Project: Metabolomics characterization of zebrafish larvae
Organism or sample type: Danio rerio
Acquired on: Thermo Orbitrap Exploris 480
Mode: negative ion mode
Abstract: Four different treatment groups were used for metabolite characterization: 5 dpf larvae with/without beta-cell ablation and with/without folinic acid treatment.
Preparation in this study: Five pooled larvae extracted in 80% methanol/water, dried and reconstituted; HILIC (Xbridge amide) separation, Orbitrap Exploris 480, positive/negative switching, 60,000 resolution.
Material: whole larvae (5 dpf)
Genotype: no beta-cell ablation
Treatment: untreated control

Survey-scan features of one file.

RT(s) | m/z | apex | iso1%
95 | 91.004 | 7.2e4 | -
95 | 229.069 | 6.9e4 | -
97 | 85.004 | 7.1e5 | -
97 | 104.025 | 2.8e5 | -
98 | 237.953 | 6.4e4 | -
100 | 117.929 | 2.7e5 | -
100 | 195.906 | 1.9e5 | -
100 | 92.928 | 9.0e4 | -
101 | 236.953 | 3.5e5 | -
101 | 208.935 | 2.6e5 | -
101 | 202.965 | 1.8e5 | -
101 | 171.027 | 1.7e5 | -
101 | 174.982 | 1.0e5 | -
101 | 241.031 | 9.9e4 | -
101 | 210.932 | 9.4e4 | -
101 | 118.927 | 8.5e4 | -
101 | 192.911 | 7.1e4 | -
102 | 130.957 | 1.1e5 | -
102 | 145.973 | 9.1e4 | -
103 | 102.020 | 7.6e4 | -
105 | 254.961 | 1.4e5 | -
105 | 298.943 | 1.2e5 | -
106 | 426.055 | 3.4e5 | -
106 | 441.073 | 1.4e5 | -
107 | 463.050 | 4.1e5 | -
107 | 98.949 | 3.2e5 | -
107 | 453.066 | 1.8e5 | -
108 | 440.070 | 7.3e5 | -
108 | 210.064 | 2.8e5 | -
108 | 276.959 | 1.9e5 | -
108 | 180.046 | 1.5e5 | -
108 | 79.958 | 1.3e5 | -
108 | 79.956 | 1.2e5 | -
109 | 203.057 | 4.3e5 | -
109 | 179.883 | 2.7e5 | -
109 | 279.164 | 2.5e5 | -
109 | 301.112 | 2.4e5 | -
109 | 525.326 | 2.2e5 | -
109 | 214.001 | 2.0e5 | -
109 | 337.076 | 1.4e5 | -
109 | 215.038 | 1.0e5 | -
109 | 109.986 | 2.2e5 | -
109 | 141.017 | 1.3e5 | -
110 | 337.205 | 5.2e5 | 21
110 | 196.049 | 3.6e5 | -
110 | 104.043 | 2.1e5 | -
110 | 481.300 | 1.2e5 | -
111 | 397.226 | 6.3e5 | -
111 | 381.232 | 4.4e5 | -
111 | 623.344 | 2.8e5 | -
111 | 245.049 | 2.6e5 | -
111 | 321.211 | 2.4e5 | -
111 | 637.360 | 2.3e5 | -
111 | 310.948 | 2.2e5 | -
111 | 189.041 | 2.1e5 | -
111 | 379.060 | 1.8e5 | -
111 | 183.013 | 1.2e5 | -
111 | 609.329 | 1.1e5 | -
111 | 328.921 | 9.4e4 | -
111 | 161.894 | 7.9e4 | -
111 | 279.127 | 3.1e5 | -
111 | 323.169 | 2.8e5 | -
111 | 425.258 | 2.3e5 | -
111 | 283.137 | 2.1e5 | -
111 | 209.085 | 1.5e5 | -
111 | 214.993 | 1.2e5 | -
112 | 316.040 | 4.6e5 | -
112 | 309.153 | 4.0e5 | -
112 | 283.110 | 3.6e5 | -
112 | 379.156 | 1.5e5 | -
112 | 250.959 | 1.4e5 | -
112 | 295.137 | 1.4e5 | -
112 | 469.284 | 1.4e5 | -
113 | 441.253 | 3.2e5 | -
113 | 241.072 | 2.6e5 | -
113 | 172.991 | 2.5e5 | -
113 | 307.159 | 2.1e5 | -
113 | 93.021 | 1.4e5 | -
113 | 297.117 | 1.3e5 | -
114 | 227.997 | 6.0e5 | -
114 | 311.132 | 5.6e5 | 15
114 | 292.029 | 5.0e5 | -
114 | 281.143 | 4.5e5 | -
114 | 507.315 | 3.5e5 | 43
114 | 355.195 | 3.4e5 | -
114 | 485.280 | 1.7e5 | -
114 | 305.024 | 1.6e5 | -
114 | 436.253 | 1.3e5 | -
114 | 203.002 | 1.2e5 | -
114 | 512.331 | 1.2e5 | -
114 | 103.015 | 1.1e5 | -
114 | 168.989 | 1.1e5 | -
114 | 234.064 | 1.0e5 | -
114 | 269.122 | 8.0e4 | -
114 | 183.005 | 7.2e4 | -
114 | 495.315 | 4.3e5 | 28
114 | 236.096 | 3.8e5 | -
114 | 307.040 | 1.9e5 | -
114 | 255.070 | 1.2e5 | -
114 | 841.528 | 1.1e5 | -
